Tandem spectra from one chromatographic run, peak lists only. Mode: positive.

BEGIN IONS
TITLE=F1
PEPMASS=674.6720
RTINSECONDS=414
657.433 100
658.462 35
664.119 17
233.237 11
291.154 10
175.110 8
349.237 8
599.447 7
407.185 7
465.209 4
367.308 3
523.376 3
305.213 2
655.705 2
247.080 2
END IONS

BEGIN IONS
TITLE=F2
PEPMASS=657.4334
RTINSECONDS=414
349.205 100
233.293 89
175.077 89
599.383 85
291.131 76
407.212 75
367.341 45
483.266 41
425.388 40
465.163 31
309.379 26
292.128 15
541.446 13
408.198 12
350.319 9
522.946 8
466.356 8
443.404 8
173.143 7
639.039 7
159.149 7
234.243 6
END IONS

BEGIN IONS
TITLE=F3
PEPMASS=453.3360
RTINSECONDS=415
435.296 100
417.284 46
436.366 16
293.266 10
399.460 8
225.134 8
209.133 6
418.426 5
433.448 5
223.097 5
361.323 5
321.269 5
275.298 4
241.277 4
319.360 4
267.161 4
451.304 4
279.243 4
239.140 4
389.421 3
211.100 3
221.231 3
END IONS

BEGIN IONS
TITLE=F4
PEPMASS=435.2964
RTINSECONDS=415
417.420 100
239.186 26
297.317 18
223.255 16
209.254 15
399.370 14
295.146 12
416.716 12
418.415 12
293.225 11
241.285 11
377.430 10
207.158 9
253.308 9
225.219 8
135.059 7
193.217 6
321.102 6
333.376 6
265.327 6
109.028 6
415.483 6
END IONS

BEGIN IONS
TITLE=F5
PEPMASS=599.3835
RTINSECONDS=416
233.154 100
175.228 85
291.150 72
349.083 64
541.415 53
407.266 38
425.306 31
309.250 25
465.241 14
483.456 13
173.205 11
292.215 7
368.317 7
580.950 7
234.226 6
542.354 6
251.193 6
523.261 6
579.736 5
176.087 5
350.207 4
466.102 3
END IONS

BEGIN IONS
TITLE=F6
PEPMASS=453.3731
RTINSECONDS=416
435.330 100
417.324 48
436.340 20
225.183 10
399.476 8
293.181 8
223.283 6
418.381 5
141.179 5
279.338 5
377.380 5
321.106 5
241.266 4
433.433 4
237.093 4
343.395 4
211.217 4
253.252 4
177.142 3
361.384 3
451.417 3
267.301 3
END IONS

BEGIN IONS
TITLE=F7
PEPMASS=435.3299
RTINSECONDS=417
417.438 100
293.320 20
239.298 18
267.283 16
279.317 13
241.237 12
361.391 10
295.147 10
399.449 10
269.193 9
253.259 9
169.210 8
319.370 7
263.188 6
389.437 6
416.819 6
119.050 6
261.266 6
367.306 6
137.177 5
185.057 5
227.272 5
END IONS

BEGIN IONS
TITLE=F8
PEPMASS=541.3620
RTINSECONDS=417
233.140 100
175.184 86
291.127 67
483.433 44
349.167 40
309.328 27
367.424 25
117.115 23
425.365 23
251.273 12
234.292 11
292.253 11
523.509 11
407.266 11
176.118 9
350.199 7
159.202 6
484.315 6
465.236 4
426.469 3
408.219 3
310.247 3
END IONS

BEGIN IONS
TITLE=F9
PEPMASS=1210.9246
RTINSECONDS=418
1193.589 100
305.136 44
363.072 41
247.052 28
479.277 22
1194.630 22
291.196 22
1208.873 21
465.341 21
653.382 21
1175.767 21
421.079 19
1173.184 18
827.538 15
1043.780 15
537.259 15
755.379 14
657.722 13
711.256 11
832.151 11
715.494 10
595.119 10
END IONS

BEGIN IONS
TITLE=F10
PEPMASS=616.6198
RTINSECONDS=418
599.414 100
600.401 33
606.142 13
349.141 6
233.227 6
291.200 6
175.175 5
541.388 5
407.161 4
597.446 3
607.103 2
309.300 2
END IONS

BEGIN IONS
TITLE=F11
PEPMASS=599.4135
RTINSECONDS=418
233.226 100
175.124 85
291.074 82
349.202 60
541.364 60
407.243 40
367.268 34
425.442 30
309.339 29
483.256 20
542.394 14
465.330 10
292.199 9
231.164 8
251.174 7
581.012 6
176.106 6
466.268 6
408.248 6
368.226 6
159.164 5
523.406 5
END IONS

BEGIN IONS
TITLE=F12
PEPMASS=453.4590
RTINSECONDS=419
435.355 100
417.302 41
436.368 20
225.149 9
293.286 8
418.357 8
141.135 6
399.409 6
209.251 5
241.269 5
321.340 5
223.249 5
451.383 4
267.204 4
275.284 3
361.373 3
416.701 3
253.179 3
213.266 3
319.286 3
177.215 3
210.967 3
END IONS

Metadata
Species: Natrarchaeobius chitinivorans
Instrument: LTQ XL
Preparation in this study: Freeze-dried biomass extracted by modified Bligh-Dyer, redissolved in hexane:isopropanol:water, analysed by normal-phase HPLC-ion trap MS (LTQ XL).
Run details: setting: hypersaline lake isolate; material: archaeal biomass lipid extract
Data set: Lipidome of archaea From Hypersaline Lakes2
